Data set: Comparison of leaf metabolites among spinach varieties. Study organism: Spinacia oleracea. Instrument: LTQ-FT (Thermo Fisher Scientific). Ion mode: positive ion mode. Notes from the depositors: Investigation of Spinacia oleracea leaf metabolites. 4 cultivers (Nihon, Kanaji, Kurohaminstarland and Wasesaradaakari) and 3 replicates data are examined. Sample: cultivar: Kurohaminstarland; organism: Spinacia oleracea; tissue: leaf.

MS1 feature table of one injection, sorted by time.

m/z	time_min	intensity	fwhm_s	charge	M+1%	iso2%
758.619	39.76	5.0e3	10	-	-	-
609.264	39.82	1.7e4	59	-	-	-
811.437	39.82	6.2e3	24	-	-	-
839.497	39.85	3.4e4	221	-	-	-
376.045	39.85	7.1e3	24	-	-	-
224.185	39.88	7.8e3	49	-	-	-
117.590	39.88	6.6e3	14	-	-	-
391.284	39.88	6.3e3	43	-	-	-
235.165	39.88	6.3e3	25	-	-	-
143.117	39.88	6.1e3	9	-	-	-
379.279	39.93	9.4e3	75	-	-	-
394.314	39.93	8.2e3	17	-	-	-
740.494	39.93	4.9e3	14	-	-	-
839.478	39.93	4.6e3	20	-	-	-
758.763	39.93	3.7e3	16	-	-	-
280.248	39.97	8.4e3	22	-	-	-
266.232	40.03	3.2e4	11	-	-	-
1103.699	40.03	8.3e3	16	-	-	-
188.019	40.03	8.3e3	7	-	-	-
623.276	40.03	6.0e3	40	-	-	-
643.587	40.03	6.0e3	32	-	-	-
1124.679	40.06	2.5e4	66	-	-	-
856.523	40.06	2.3e4	238	-	-	-
607.265	40.06	1.8e4	13	-	-	-
142.097	40.06	1.6e4	18	-	-	-
609.299	40.06	9.7e3	47	-	-	-
343.266	40.06	7.3e3	18	-	-	-
843.453	40.09	7.8e3	15	-	-	-
541.281	40.12	2.3e4	22	-	-	-
379.791	40.12	7.4e3	30	-	-	-
781.543	40.12	3.7e3	13	-	-	-
415.208	40.15	2.0e4	17	-	-	-
810.956	40.15	4.3e3	12	-	-	-
236.184	40.18	3.7e4	32	-	-	-
188.019	40.18	9.0e3	55	-	-	-
380.042	40.18	4.6e3	18	-	-	-
460.269	40.21	1.2e4	14	-	-	-
394.326	40.21	8.4e3	16	-	-	-
446.253	40.24	3.4e4	14	-	-	-
1023.484	40.24	3.4e4	14	1	56	25
649.384	40.24	2.5e4	12	-	-	-
794.235	40.24	1.0e4	9	-	-	-
551.351	40.24	1.0e4	10	-	-	-
415.197	40.24	6.9e3	25	-	-	-
415.216	40.24	6.5e3	10	-	-	-
790.210	40.24	5.4e3	12	-	-	-
790.242	40.26	3.9e4	14	1	47	99
846.442	40.26	2.6e4	7	1	61	-
1172.772	40.26	2.5e4	10	1	74	-
142.097	40.26	2.0e4	10	-	-	-
520.331	40.26	1.3e4	12	-	-	-
540.620	40.26	7.6e3	14	-	-	-
380.037	40.26	5.1e3	26	-	-	-
1125.682	40.29	1.0e4	14	-	-	-
742.538	40.35	1.1e4	41	-	-	-
266.232	40.38	2.9e4	28	1	24	-
142.097	40.38	1.9e4	39	-	-	-
758.510	40.38	4.6e3	9	-	-	-
376.029	40.41	2.0e4	248	-	-	-
730.537	40.41	7.5e3	17	-	-	-
236.184	40.43	3.8e4	15	-	-	-
224.185	40.43	6.9e3	16	-	-	-
532.348	40.46	4.3e4	11	1	35	-
759.541	40.46	3.5e4	276	1	26	-
379.286	40.46	2.6e4	228	2	50	-
515.321	40.46	2.4e4	10	-	-	-
840.500	40.46	1.9e4	85	-	-	-
497.311	40.46	1.5e4	10	-	-	-
715.509	40.46	1.2e4	22	-	-	-
304.641	40.46	1.1e4	31	-	-	-
379.279	40.46	9.7e3	37	-	-	-
189.018	40.46	5.3e3	40	-	-	-
421.764	40.49	9.4e3	22	-	-	-
753.550	40.52	1.3e4	129	-	-	-
915.603	40.55	1.6e4	20	1	73	-
379.293	40.55	9.2e3	27	-	-	-
551.351	40.55	8.2e3	24	-	-	-
394.318	40.55	8.2e3	13	-	-	-
142.096	40.58	1.6e4	12	-	-	-
784.475	40.58	1.3e4	22	-	-	-
760.593	40.61	4.5e3	20	-	-	-
723.516	40.64	9.8e3	32	-	-	-
609.264	40.66	1.1e4	12	-	-	-
733.557	40.66	9.3e3	39	-	-	-
540.620	40.66	8.0e3	13	-	-	-
376.033	40.72	3.0e4	11	1	26	-
391.284	40.72	7.0e3	47	-	-	-
188.019	40.75	7.7e3	29	-	-	-
609.264	40.77	1.6e4	18	-	-	-
810.933	40.77	9.5e3	18	-	-	-
389.270	40.80	1.9e4	22	-	-	-
726.359	40.80	1.6e4	29	-	-	-
394.333	40.86	1.2e4	21	-	-	-
540.599	40.86	6.7e3	35	-	-	-
754.554	40.86	5.6e3	10	-	-	-
143.118	40.88	7.3e3	62	-	-	-
376.042	40.91	1.9e4	34	-	-	-
379.788	40.94	1.1e4	37	-	-	-
643.588	40.94	5.6e3	6	-	-	-
754.538	40.96	1.9e4	112	1	40	-
843.454	40.96	1.7e4	28	-	-	-
249.206	40.96	1.5e4	88	-	-	-
551.351	40.96	9.8e3	17	-	-	-
379.781	40.96	4.7e3	8	-	-	-
784.550	40.99	7.1e3	46	-	-	-
339.344	40.99	4.7e3	11	-	-	-
592.503	41.01	4.9e3	14	-	-	-
408.746	41.04	1.6e4	14	-	-	-
810.433	41.04	1.4e4	16	2	64	-
382.029	41.04	1.1e4	54	-	-	-
1159.994	41.04	1.0e4	20	3	122	-
520.328	41.04	7.9e3	16	-	-	-
789.482	41.07	8.8e3	84	-	-	-
742.538	41.07	8.8e3	11	-	-	-
389.270	41.09	3.0e4	19	2	62	-
759.601	41.09	9.7e3	40	-	-	-
1103.700	41.12	9.3e3	35	-	-	-
811.437	41.12	6.3e3	27	-	-	-
377.041	41.15	3.7e4	11	1	13	-
338.341	41.15	2.7e4	39	-	-	-
643.587	41.15	7.4e3	11	-	-	-
1366.841	41.17	1.2e4	74	-	-	-
787.527	41.17	8.1e3	13	-	-	-
379.286	41.20	1.4e4	38	-	-	-
142.098	41.20	1.4e4	11	-	-	-
379.279	41.20	1.1e4	38	-	-	-
398.762	41.23	7.5e3	25	-	-	-
188.019	41.23	7.4e3	17	-	-	-
844.456	41.23	6.7e3	9	-	-	-
266.232	41.25	2.9e4	14	-	-	-
389.278	41.25	1.1e4	11	-	-	-
224.185	41.25	8.6e3	15	-	-	-
379.290	41.25	7.6e3	29	-	-	-
781.574	41.28	5.9e3	23	-	-	-
916.611	41.28	5.2e3	6	-	-	-
932.630	41.30	3.9e4	64	1	44	-
1132.736	41.30	1.9e4	49	-	-	-
394.328	41.30	1.0e4	14	-	-	-
377.046	41.30	6.4e3	15	-	-	-
379.778	41.30	5.8e3	18	-	-	-
338.342	41.33	2.7e4	19	-	-	-
389.772	41.35	2.4e4	21	-	-	-
259.515	41.35	6.0e3	16	-	-	-
591.498	41.38	1.3e4	121	-	-	-
608.267	41.38	7.8e3	19	-	-	-
599.410	41.40	2.2e4	12	-	-	-
291.712	41.40	1.1e4	13	-	-	-
380.038	41.40	6.8e3	16	-	-	-
267.236	41.40	6.2e3	13	-	-	-
758.585	41.42	3.4e4	18	-	-	-
142.097	41.42	2.4e4	7	-	-	-
291.710	41.42	1.8e4	12	2	40	-
291.704	41.42	1.2e4	10	-	-	-
304.641	41.42	8.2e3	38	-	-	-
760.592	41.42	7.4e3	22	-	-	-
291.702	41.42	7.2e3	10	-	-	-
376.031	41.47	1.7e4	27	-	-	-
1199.179	41.47	9.5e3	18	-	-	-
583.443	41.47	6.5e3	15	-	-	-
236.184	41.50	3.9e4	12	-	-	-
259.511	41.50	1.0e4	19	-	-	-
1200.182	41.52	1.1e4	12	-	-	-
612.207	41.52	1.1e4	9	-	-	-
778.439	41.55	8.4e3	18	-	-	-
759.601	41.55	6.2e3	9	-	-	-
714.480	41.55	4.3e3	6	-	-	-
541.281	41.57	1.5e4	13	-	-	-
249.206	41.57	1.1e4	21	-	-	-
259.517	41.57	9.1e3	22	-	-	-
188.019	41.57	8.6e3	33	-	-	-
958.644	41.57	6.6e3	9	-	-	-
778.614	41.57	6.4e3	14	-	-	-
142.097	41.60	1.5e4	15	-	-	-
377.047	41.62	5.1e3	9	-	-	-
339.345	41.65	1.0e4	64	-	-	-
553.261	41.65	6.5e3	15	-	-	-
259.851	41.65	5.8e3	19	-	-	-
778.466	41.67	1.7e4	35	-	-	-
389.753	41.67	6.1e3	44	-	-	-
408.746	41.70	3.2e4	34	-	-	-
432.250	41.70	9.8e3	18	-	-	-
1012.713	41.70	8.5e3	12	-	-	-
390.270	41.70	7.8e3	36	-	-	-
389.245	41.70	7.5e3	35	-	-	-
778.424	41.70	7.3e3	58	-	-	-
788.029	41.70	7.2e3	20	-	-	-
259.839	41.70	5.9e3	11	-	-	-
782.546	41.75	1.1e4	26	-	-	-
389.252	41.75	8.7e3	50	-	-	-
780.481	41.77	7.8e3	32	-	-	-
773.237	41.77	5.3e3	8	-	-	-
1231.823	41.80	1.8e4	11	1	65	-
778.413	41.80	8.4e3	14	-	-	-
338.342	41.82	2.9e4	61	-	-	-
142.097	41.82	1.9e4	27	-	-	-
798.517	41.82	9.2e3	28	-	-	-
810.935	41.82	8.3e3	19	-	-	-
259.506	41.82	7.5e3	53	-	-	-
723.518	41.82	7.1e3	16	-	-	-
778.391	41.82	5.7e3	14	-	-	-
379.278	41.85	7.8e3	14	-	-	-
379.286	41.88	1.7e4	20	-	-	-
607.265	41.88	1.6e4	48	-	-	-
760.546	41.88	8.0e3	31	-	-	-
280.248	41.88	7.8e3	33	-	-	-
304.641	41.88	7.3e3	14	-	-	-
389.772	41.90	4.1e4	31	-	-	-
259.512	41.90	1.8e4	19	-	-	-
778.450	41.90	1.7e4	65	-	-	-
259.517	41.90	1.2e4	14	3	43	-
778.439	41.90	9.4e3	39	-	-	-
224.186	41.90	8.5e3	28	-	-	-
778.620	41.90	7.1e3	13	-	-	-
759.604	41.90	4.1e3	13	-	-	-
379.038	41.93	3.5e4	141	-	-	-
408.746	41.93	3.0e4	36	-	-	-
249.206	41.93	1.4e4	16	-	-	-
389.253	41.93	1.2e4	25	-	-	-
798.014	41.96	1.6e4	51	-	-	-
541.281	41.98	2.2e4	27	-	-	-
376.042	42.01	2.1e4	26	-	-	-
1199.685	42.01	1.7e4	17	2	72	-
409.248	42.01	1.7e4	48	-	-	-
376.030	42.04	1.5e4	28	-	-	-
714.480	42.04	8.2e3	58	-	-	-
1103.702	42.04	7.1e3	20	-	-	-
778.607	42.06	1.3e4	42	-	-	-
431.749	42.06	1.3e4	57	-	-	-
672.423	42.06	1.1e4	8	-	-	-
394.324	42.06	7.8e3	8	-	-	-
142.098	42.09	2.0e4	13	-	-	-
266.232	42.11	3.3e4	28	-	-	-
259.512	42.11	1.4e4	41	-	-	-
758.510	42.11	9.2e3	77	-	-	-
142.097	42.14	1.9e4	39	-	-	-
1140.656	42.14	1.8e4	20	-	-	-
304.641	42.14	5.3e3	11	-	-	-
758.585	42.17	3.0e4	25	-	-	-
376.031	42.17	1.9e4	30	-	-	-
797.512	42.17	1.4e4	69	-	-	-
958.647	42.17	1.0e4	11	-	-	-
780.482	42.17	9.5e3	11	-	-	-
800.521	42.17	7.6e3	27	-	-	-
1120.729	42.19	1.5e4	36	-	-	-
778.395	42.19	7.0e3	11	-	-	-
778.653	42.19	5.9e3	13	-	-	-
1495.679	42.22	1.6e4	112	-	-	-
394.319	42.22	1.5e4	12	-	-	-
259.511	42.22	1.2e4	44	-	-	-
379.787	42.22	9.3e3	9	-	-	-
610.212	42.22	8.7e3	22	-	-	-
259.851	42.22	7.7e3	12	-	-	-
781.496	42.24	9.2e3	30	-	-	-
1366.842	42.27	1.6e4	43	-	-	-
143.118	42.27	7.1e3	43	-	-	-
761.579	42.30	1.2e4	20	-	-	-
389.762	42.32	3.0e4	94	-	-	-
249.206	42.32	1.1e4	19	-	-	-
1012.713	42.32	1.0e4	27	-	-	-
779.442	42.35	9.0e3	17	-	-	-
938.547	42.35	6.7e3	12	-	-	-
379.279	42.37	9.4e3	46	-	-	-
715.510	42.40	4.1e4	126	-	-	-
778.464	42.40	1.9e4	35	-	-	-
389.283	42.40	5.5e3	19	-	-	-
266.234	42.43	2.6e4	8	-	-	-
188.019	42.43	1.2e4	25	-	-	-
390.276	42.43	1.2e4	48	-	-	-
778.617	42.43	9.0e3	23	-	-	-
617.513	42.45	1.4e4	32	-	-	-
1387.816	42.50	3.2e4	145	-	-	-
778.625	42.50	7.2e3	17	-	-	-
380.025	42.50	4.5e3	13	-	-	-
390.263	42.53	8.5e3	39	-	-	-
780.507	42.56	3.5e4	96	-	-	-
1124.682	42.56	1.4e4	68	-	-	-
235.179	42.58	2.1e4	29	-	-	-
811.381	42.58	6.1e3	19	-	-	-
780.480	42.64	1.2e4	14	-	-	-
236.184	42.69	4.0e4	18	-	-	-
726.360	42.69	8.9e3	8	-	-	-
877.038	42.72	2.1e4	65	-	-	-
390.780	42.72	1.6e4	44	-	-	-
539.617	42.72	1.1e4	13	-	-	-
259.507	42.72	8.5e3	79	-	-	-
390.271	42.75	1.9e4	9	-	-	-
389.252	42.75	1.3e4	54	-	-	-
1367.846	42.77	1.1e4	54	-	-	-
778.597	42.80	2.2e4	16	-	-	-
259.517	42.80	1.6e4	24	-	-	-
389.780	42.80	1.3e4	62	-	-	-
778.430	42.80	1.0e4	14	-	-	-
778.411	42.80	6.8e3	22	-	-	-
614.469	42.80	5.7e3	13	-	-	-
776.556	42.82	6.1e3	14	-	-	-
382.029	42.85	1.6e4	86	-	-	-
878.044	42.85	1.6e4	38	-	-	-
541.281	42.85	1.5e4	51	-	-	-
776.504	42.85	1.0e4	13	-	-	-
390.781	42.88	2.0e4	13	-	-	-
408.747	42.88	1.4e4	27	-	-	-
1495.685	42.88	1.3e4	43	-	-	-
782.594	42.88	5.1e3	14	-	-	-
1388.828	42.90	2.7e4	119	-	-	-
779.453	42.90	1.4e4	19	-	-	-
188.019	42.90	1.3e4	11	-	-	-
488.271	42.93	4.1e4	24	-	-	-
877.540	42.93	2.1e4	44	-	-	-
379.286	42.96	1.4e4	35	2	62	-
843.456	42.96	1.1e4	33	-	-	-
778.384	42.96	8.7e3	13	-	-	-
810.937	42.96	6.2e3	16	-	-	-
142.097	42.98	2.0e4	24	-	-	-
1120.731	42.98	1.7e4	13	-	-	-
778.626	42.98	7.8e3	24	-	-	-
376.023	42.98	6.7e3	14	-	-	-
758.585	43.01	4.1e4	35	-	-	-
1386.812	43.01	3.9e4	100	-	-	-
376.031	43.01	2.6e4	43	-	-	-
778.464	43.01	2.3e4	33	-	-	-
954.664	43.01	1.6e4	57	-	-	-
968.632	43.04	1.5e4	72	-	-	-
759.602	43.04	1.0e4	30	-	-	-
778.396	43.04	8.7e3	47	-	-	-
389.242	43.04	7.1e3	9	-	-	-
780.480	43.06	2.1e4	9	-	-	-
142.097	43.06	2.1e4	13	-	-	-
778.634	43.06	9.3e3	23	-	-	-
259.507	43.06	8.9e3	28	-	-	-
781.466	43.06	8.2e3	8	-	-	-
780.340	43.06	6.6e3	9	-	-	-
783.587	43.06	5.7e3	14	-	-	-
622.275	43.09	1.1e4	27	-	-	-
759.514	43.09	8.1e3	11	-	-	-
957.568	43.11	1.6e4	50	-	-	-
188.020	43.11	1.2e4	17	-	-	-
381.036	43.14	1.9e4	38	-	-	-
937.635	43.14	1.1e4	33	-	-	-
380.025	43.14	6.7e3	22	-	-	-
775.473	43.14	6.2e3	14	-	-	-
376.042	43.16	4.0e4	16	-	-	-
376.031	43.16	2.0e4	8	-	-	-
758.599	43.16	1.9e4	31	-	-	-
614.471	43.16	1.8e4	48	-	-	-
394.336	43.16	1.5e4	16	-	-	-
389.780	43.16	1.3e4	30	-	-	-
1132.741	43.19	2.3e4	73	-	-	-
957.627	43.19	2.0e4	56	-	-	-
390.260	43.19	1.3e4	48	-	-	-
780.614	43.19	1.3e4	65	-	-	-
938.618	43.19	1.2e4	22	-	-	-
959.573	43.22	1.6e4	83	-	-	-
259.514	43.22	1.6e4	46	-	-	-
778.625	43.22	9.8e3	27	-	-	-
389.773	43.24	4.1e4	31	-	-	-
389.278	43.24	3.4e4	141	-	-	-
954.642	43.24	3.3e4	31	-	-	-
376.031	43.24	3.0e4	11	-	-	-
759.590	43.24	2.8e4	22	-	-	-
956.564	43.24	2.7e4	48	-	-	-
778.448	43.24	2.3e4	62	-	-	-
378.029	43.24	2.1e4	38	-	-	-
1120.731	43.24	1.9e4	52	-	-	-
259.512	43.24	1.8e4	57	-	-	-
761.580	43.24	1.7e4	28	-	-	-
188.019	43.24	1.5e4	14	-	-	-
335.258	43.24	1.4e4	16	-	-	-
189.018	43.24	1.3e4	19	-	-	-
260.186	43.24	1.1e4	70	-	-	-
306.742	43.29	1.4e4	50	-	-	-
730.539	43.32	2.7e4	96	-	-	-
381.035	43.32	2.0e4	32	-	-	-
379.286	43.32	1.7e4	57	-	-	-
852.807	43.32	1.7e4	34	-	-	-
757.526	43.32	1.4e4	23	-	-	-
776.505	43.32	1.3e4	51	-	-	-
938.543	43.32	1.3e4	41	-	-	-
389.752	43.32	7.5e3	9	-	-	-
654.510	43.35	3.6e4	86	1	55	-
955.572	43.35	1.9e4	79	-	-	-
778.426	43.35	1.2e4	9	-	-	-
780.432	43.37	8.0e3	6	-	-	-
477.311	43.40	1.4e4	62	-	-	-
955.668	43.40	8.8e3	44	-	-	-
777.544	43.42	3.1e4	74	-	-	-
376.031	43.42	2.6e4	19	-	-	-
758.511	43.42	1.4e4	32	-	-	-
779.591	43.42	1.2e4	75	-	-	-
390.272	43.45	3.0e4	81	2	50	-
937.543	43.45	1.9e4	77	-	-	-
732.555	43.45	1.9e4	44	-	-	-
1140.660	43.45	8.4e3	11	-	-	-
260.178	43.45	6.8e3	22	-	-	-
782.528	43.48	2.9e4	71	-	-	-
142.097	43.48	2.0e4	59	-	-	-
335.258	43.48	1.3e4	35	-	-	-
1367.849	43.48	1.1e4	25	-	-	-
779.451	43.48	9.5e3	35	-	-	-
394.324	43.50	1.1e4	17	-	-	-
622.275	43.50	1.0e4	19	-	-	-
